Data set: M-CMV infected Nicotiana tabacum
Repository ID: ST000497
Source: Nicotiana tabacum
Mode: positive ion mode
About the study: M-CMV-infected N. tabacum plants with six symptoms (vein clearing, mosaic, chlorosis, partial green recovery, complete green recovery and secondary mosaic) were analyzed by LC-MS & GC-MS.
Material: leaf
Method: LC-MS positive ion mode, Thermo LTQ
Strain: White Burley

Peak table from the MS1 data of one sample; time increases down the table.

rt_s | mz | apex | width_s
204 | 371.2 | 1.7e4 | 4
204 | 245.4 | 1.6e4 | 3
204 | 857.3 | 1.2e4 | 2
205 | 538.0 | 5.3e4 | 2
205 | 535.9 | 4.9e4 | 2
205 | 329.4 | 4.4e4 | 2
205 | 449.3 | 3.4e4 | 2
205 | 357.3 | 3.2e4 | 2
205 | 536.9 | 3.1e4 | 2
205 | 324.3 | 2.3e4 | 3
205 | 837.7 | 2.3e4 | 4
205 | 541.2 | 2.1e4 | 2
205 | 306.2 | 1.4e4 | 4
205 | 540.0 | 1.4e4 | 4
205 | 464.0 | 1.2e4 | 4
205 | 552.2 | 2.2e4 | 2
205 | 246.1 | 1.9e4 | 5
205 | 327.2 | 1.8e4 | 3
205 | 685.6 | 1.5e4 | 8
205 | 518.6 | 1.2e4 | 4
206 | 873.5 | 2.8e4 | 3
206 | 740.4 | 2.4e4 | 4
206 | 384.1 | 2.0e4 | 2
206 | 869.7 | 1.6e4 | 3
206 | 444.4 | 1.4e4 | 4
206 | 296.0 | 4.3e4 | 16
206 | 686.0 | 2.4e4 | 4
206 | 297.4 | 2.3e4 | 4
206 | 688.1 | 2.2e4 | 2
206 | 284.1 | 1.7e4 | 5
206 | 427.0 | 1.6e4 | 4
206 | 870.7 | 1.3e4 | 3
206 | 363.3 | 1.2e4 | 10
206 | 303.4 | 6.4e4 | 2
206 | 270.2 | 4.4e4 | 3
206 | 473.6 | 3.0e4 | 5
206 | 272.2 | 2.0e4 | 7
206 | 258.2 | 1.8e4 | 5
206 | 80.2 | 1.8e4 | 3
207 | 182.9 | 5.2e4 | 2
207 | 173.1 | 5.1e4 | 2
207 | 473.4 | 3.3e4 | 3
207 | 157.1 | 1.9e4 | 36
207 | 211.1 | 1.8e4 | 5
207 | 325.2 | 1.4e4 | 6
207 | 286.4 | 1.9e4 | 9
208 | 295.5 | 4.0e4 | 6
208 | 228.1 | 2.3e4 | 9
208 | 508.3 | 3.8e4 | 3
208 | 192.1 | 3.6e4 | 3
208 | 313.2 | 2.6e4 | 3
208 | 608.6 | 2.2e4 | 3
208 | 242.2 | 1.8e4 | 3
208 | 251.1 | 1.5e4 | 8
208 | 857.3 | 1.5e4 | 3
208 | 269.4 | 1.4e4 | 2
208 | 533.0 | 1.3e4 | 3
208 | 524.1 | 1.2e4 | 2
208 | 146.1 | 2.2e4 | 9
208 | 513.4 | 1.4e4 | 2
209 | 379.2 | 2.5e4 | 3
209 | 383.3 | 2.4e4 | 3
209 | 378.1 | 4.7e4 | 2
209 | 482.2 | 4.3e4 | 3
209 | 232.1 | 3.8e4 | 5
209 | 487.3 | 3.0e4 | 2
209 | 377.2 | 2.3e4 | 2
209 | 176.1 | 2.0e4 | 11
209 | 208.1 | 1.7e4 | 12
209 | 382.3 | 1.6e4 | 2
209 | 349.2 | 1.5e4 | 2
209 | 353.3 | 1.5e4 | 4
209 | 290.2 | 1.4e4 | 3
209 | 450.4 | 1.2e4 | 8
210 | 347.3 | 3.8e4 | 2
210 | 348.3 | 1.8e4 | 2
210 | 670.9 | 1.7e4 | 3
210 | 342.2 | 1.5e4 | 3
210 | 520.2 | 1.4e4 | 6
210 | 554.0 | 1.2e4 | 2
210 | 538.1 | 5.6e4 | 2
210 | 537.3 | 2.3e4 | 2
210 | 292.3 | 2.2e4 | 3
210 | 671.3 | 1.7e4 | 3
210 | 106.9 | 1.4e4 | 32
211 | 326.2 | 4.6e4 | 4
211 | 331.3 | 2.1e4 | 4
211 | 442.5 | 1.2e4 | 4
212 | 86.3 | 2.2e4 | 4
212 | 458.4 | 1.2e4 | 3
212 | 327.3 | 4.1e4 | 2
212 | 839.2 | 3.4e4 | 2
212 | 213.1 | 2.4e4 | 4
212 | 350.2 | 1.6e4 | 4
212 | 361.4 | 1.3e4 | 2
212 | 216.2 | 2.1e4 | 19
213 | 821.2 | 4.8e4 | 2
213 | 468.1 | 2.4e4 | 3
213 | 310.2 | 1.8e4 | 2
213 | 443.4 | 1.7e4 | 2
213 | 437.9 | 1.6e4 | 4
213 | 469.3 | 1.6e4 | 2
213 | 395.4 | 1.5e4 | 3
213 | 470.2 | 1.3e4 | 3
213 | 335.4 | 3.3e4 | 2
213 | 394.4 | 2.1e4 | 2
213 | 522.0 | 1.2e4 | 1
214 | 485.4 | 6.2e4 | 2
214 | 518.2 | 6.1e4 | 3
214 | 569.7 | 5.5e4 | 2
214 | 480.2 | 4.4e4 | 2
214 | 666.7 | 3.4e4 | 3
214 | 178.1 | 1.8e4 | 8
214 | 604.4 | 1.7e4 | 3
214 | 777.1 | 1.7e4 | 2
214 | 348.2 | 1.5e4 | 7
214 | 290.1 | 1.4e4 | 2
214 | 462.3 | 1.3e4 | 9
214 | 315.2 | 6.6e4 | 4
214 | 523.5 | 2.0e4 | 2
214 | 347.3 | 1.8e4 | 4
215 | 293.4 | 2.6e4 | 4
215 | 345.4 | 2.2e4 | 2
215 | 313.3 | 2.1e4 | 5
215 | 320.2 | 2.0e4 | 2
215 | 840.2 | 1.8e4 | 2
215 | 355.3 | 1.8e4 | 4
215 | 494.6 | 1.6e4 | 4
215 | 292.3 | 1.6e4 | 2
215 | 454.2 | 1.3e4 | 2
215 | 495.3 | 1.3e4 | 3
215 | 358.4 | 1.2e4 | 2
215 | 344.4 | 3.4e4 | 3
215 | 778.3 | 3.2e4 | 3
215 | 448.1 | 3.2e4 | 4
215 | 820.6 | 1.5e4 | 4
215 | 411.4 | 5.8e4 | 1
215 | 166.1 | 5.8e4 | 2
215 | 406.3 | 4.8e4 | 3
215 | 447.1 | 4.7e4 | 3
215 | 329.7 | 2.4e4 | 4
215 | 371.3 | 2.0e4 | 3
215 | 346.3 | 1.9e4 | 3
215 | 511.4 | 1.7e4 | 4
215 | 399.2 | 1.6e4 | 4
215 | 101.0 | 1.4e4 | 8
215 | 761.5 | 1.4e4 | 2
215 | 211.4 | 1.4e4 | 4
215 | 460.3 | 1.4e4 | 5
215 | 674.4 | 1.4e4 | 5
215 | 498.5 | 1.3e4 | 2
215 | 483.2 | 1.3e4 | 3
215 | 433.2 | 1.2e4 | 2
215 | 833.3 | 1.2e4 | 1
215 | 871.8 | 1.2e4 | 3
216 | 234.9 | 5.6e4 | 2
216 | 579.3 | 4.7e4 | 2
216 | 613.0 | 4.4e4 | 3
216 | 233.2 | 4.4e4 | 3
216 | 406.1 | 4.2e4 | 4
216 | 597.1 | 4.2e4 | 3
216 | 228.0 | 4.0e4 | 2
216 | 316.2 | 3.1e4 | 3
216 | 416.6 | 2.9e4 | 3
216 | 418.4 | 2.9e4 | 2
216 | 616.2 | 2.5e4 | 3
216 | 417.3 | 2.1e4 | 4
216 | 284.2 | 2.0e4 | 4
216 | 474.4 | 1.8e4 | 3
216 | 481.4 | 1.8e4 | 6
216 | 227.1 | 1.7e4 | 10
216 | 542.2 | 1.6e4 | 2
216 | 726.0 | 1.5e4 | 2
216 | 712.4 | 1.4e4 | 2
216 | 354.2 | 1.4e4 | 4
216 | 299.4 | 1.4e4 | 3
216 | 612.1 | 6.2e4 | 4
216 | 596.1 | 6.0e4 | 2
216 | 375.4 | 5.1e4 | 2
216 | 415.3 | 4.7e4 | 2
216 | 165.1 | 4.2e4 | 7
216 | 580.3 | 3.8e4 | 3
216 | 517.1 | 3.6e4 | 2
216 | 598.2 | 3.4e4 | 2
216 | 413.3 | 3.2e4 | 3
216 | 332.3 | 3.0e4 | 4
216 | 226.2 | 2.9e4 | 4
216 | 455.8 | 2.7e4 | 3
216 | 407.2 | 2.7e4 | 2
216 | 451.1 | 2.5e4 | 3
216 | 256.2 | 2.4e4 | 6
216 | 479.6 | 2.4e4 | 3
216 | 363.2 | 2.4e4 | 2
216 | 563.3 | 2.3e4 | 4
216 | 404.1 | 2.1e4 | 4
216 | 254.2 | 2.0e4 | 4
216 | 467.3 | 1.9e4 | 3
216 | 481.9 | 1.9e4 | 3
216 | 333.2 | 1.8e4 | 3
216 | 353.3 | 1.8e4 | 4
